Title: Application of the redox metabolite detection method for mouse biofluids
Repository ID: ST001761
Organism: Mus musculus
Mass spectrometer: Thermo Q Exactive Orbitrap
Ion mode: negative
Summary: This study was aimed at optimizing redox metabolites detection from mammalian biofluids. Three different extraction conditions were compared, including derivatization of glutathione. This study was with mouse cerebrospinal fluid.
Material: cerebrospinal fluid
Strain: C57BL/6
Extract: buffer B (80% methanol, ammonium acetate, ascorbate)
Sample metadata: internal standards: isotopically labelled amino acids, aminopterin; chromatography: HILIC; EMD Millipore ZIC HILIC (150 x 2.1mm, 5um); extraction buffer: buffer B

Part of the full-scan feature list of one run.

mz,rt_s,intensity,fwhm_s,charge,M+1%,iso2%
168.961,701,3.9e4,13,-,-,-
244.929,701,2.8e4,11,-,-,-
121.041,701,2.8e4,53,-,-,-
125.900,701,2.8e4,9,-,-,-
132.995,701,2.5e4,13,-,-,-
194.083,701,2.4e4,22,-,-,-
116.983,701,2.4e4,18,-,-,-
141.056,701,2.2e4,15,-,-,-
272.936,701,2.2e4,13,-,-,-
213.016,701,2.1e4,11,-,-,-
94.984,701,1.9e4,11,-,-,-
356.875,701,1.9e4,7,-,-,-
279.054,702,4.3e4,4,-,-,-
347.921,702,2.3e4,12,-,-,-
129.092,703,1.4e5,187,-,-,-
289.949,703,1.4e5,14,1,20,-
365.932,703,5.4e4,14,-,-,-
313.005,703,4.1e4,30,-,-,-
155.994,703,3.9e4,35,-,-,-
271.939,703,3.5e4,10,-,-,-
262.954,703,2.3e4,13,-,-,-
209.031,703,2.1e4,37,-,-,-
148.968,703,2.0e4,9,-,-,-
118.952,703,1.9e4,22,-,-,-
94.978,705,2.2e4,11,-,-,-
103.004,707,3.9e4,20,-,-,-
127.004,707,3.4e4,160,-,-,-
611.148,707,2.5e4,13,-,-,-
639.138,709,4.2e4,13,1,19,-
137.987,710,2.4e4,28,-,-,-
619.152,710,2.0e4,13,-,-,-
308.073,711,1.2e5,13,2,21,-
192.910,712,5.3e4,15,-,-,-
260.874,712,5.2e4,11,-,-,-
618.159,712,4.5e4,13,-,-,-
176.933,712,3.8e4,15,-,-,-
215.020,712,2.4e4,20,-,-,-
194.928,712,2.1e4,11,-,-,-
218.945,712,1.9e4,15,-,-,-
158.935,714,1.6e5,18,-,-,-
